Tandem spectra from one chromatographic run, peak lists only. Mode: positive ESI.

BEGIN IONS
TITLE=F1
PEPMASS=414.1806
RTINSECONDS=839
396.129 15
335.287 9
333.827 10
312.826 12
310.122 14
309.828 10
309.108 56
299.162 14
242.135 12
230.146 21
229.142 100
209.878 15
173.117 15
155.108 14
140.069 11
109.101 18
89.034 10
88.037 14
END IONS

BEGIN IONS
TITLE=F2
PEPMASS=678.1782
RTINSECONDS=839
660.127 26
656.088 38
644.085 29
642.099 35
615.217 21
573.085 100
379.886 23
350.891 22
337.299 23
330.878 25
329.866 33
318.866 26
313.869 22
311.865 23
309.880 24
274.856 28
121.075 25
118.084 23
END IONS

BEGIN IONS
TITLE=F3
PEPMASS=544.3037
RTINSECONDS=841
527.007 8
482.814 10
458.228 13
457.234 100
440.222 13
440.216 18
439.223 32
435.445 7
378.271 8
338.272 11
337.272 38
223.106 10
208.025 9
207.999 28
195.019 10
195.003 11
176.990 11
120.966 14
END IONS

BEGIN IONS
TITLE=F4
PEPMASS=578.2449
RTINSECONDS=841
477.147 5
476.161 7
475.161 32
474.167 30
473.228 5
473.203 10
473.158 100
432.742 4
322.008 5
320.995 5
295.983 4
293.984 4
292.170 11
279.988 4
264.969 5
228.936 7
207.071 4
197.042 4
END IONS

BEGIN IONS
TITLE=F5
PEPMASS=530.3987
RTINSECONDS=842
251.120 18
250.142 9
250.119 100
233.111 3
233.089 7
232.131 2
232.107 29
187.086 8
186.102 3
130.049 2
122.079 3
121.076 44
104.050 3
END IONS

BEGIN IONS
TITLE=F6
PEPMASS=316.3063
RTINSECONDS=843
314.344 25
273.065 24
269.930 24
263.266 26
256.891 39
251.911 71
246.878 24
234.975 24
228.936 26
223.885 24
221.890 26
217.192 24
135.964 23
133.984 24
127.113 39
106.085 100
105.066 24
95.085 38
END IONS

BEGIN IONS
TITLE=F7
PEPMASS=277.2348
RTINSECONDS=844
271.923 28
271.870 32
269.926 23
253.904 31
251.909 41
249.156 20
249.060 19
236.893 20
219.057 57
209.871 43
207.948 20
201.047 21
184.112 26
149.023 100
148.962 22
135.118 28
91.056 29
80.067 19
END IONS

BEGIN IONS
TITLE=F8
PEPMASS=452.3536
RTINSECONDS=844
436.177 46
435.297 43
388.787 24
369.157 27
317.198 94
297.913 25
291.185 23
273.166 26
269.177 75
255.161 52
217.105 25
195.137 31
174.990 32
163.134 100
155.071 66
145.124 89
91.053 22
89.061 47
END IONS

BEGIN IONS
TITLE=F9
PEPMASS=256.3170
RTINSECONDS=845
253.907 19
253.902 12
251.911 100
249.913 11
249.848 14
235.894 12
233.916 10
233.901 53
228.934 16
228.896 47
199.145 11
193.880 12
144.178 13
133.976 18
117.954 14
116.988 8
115.970 10
92.062 12
END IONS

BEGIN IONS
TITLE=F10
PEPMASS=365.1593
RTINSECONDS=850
358.930 45
350.821 82
336.960 45
319.919 100
312.927 56
307.257 80
305.143 61
302.816 53
272.874 68
225.904 76
221.876 45
209.867 50
192.165 50
181.992 45
177.116 56
161.133 45
133.065 47
107.047 50
END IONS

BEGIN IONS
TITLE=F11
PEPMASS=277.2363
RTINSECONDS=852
260.047 21
253.906 24
252.912 42
251.910 62
235.978 22
219.059 75
209.080 31
177.000 21
173.048 31
149.039 32
149.022 100
148.962 60
117.985 23
117.068 26
115.985 21
93.070 75
83.051 21
78.041 23
END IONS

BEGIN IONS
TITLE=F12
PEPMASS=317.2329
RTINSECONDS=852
317.235 44
288.926 40
273.875 27
269.921 49
253.893 28
252.910 47
251.914 100
246.890 27
244.917 28
229.891 28
222.189 27
216.129 26
204.983 26
202.122 25
161.094 27
128.952 25
114.980 27
93.958 49
END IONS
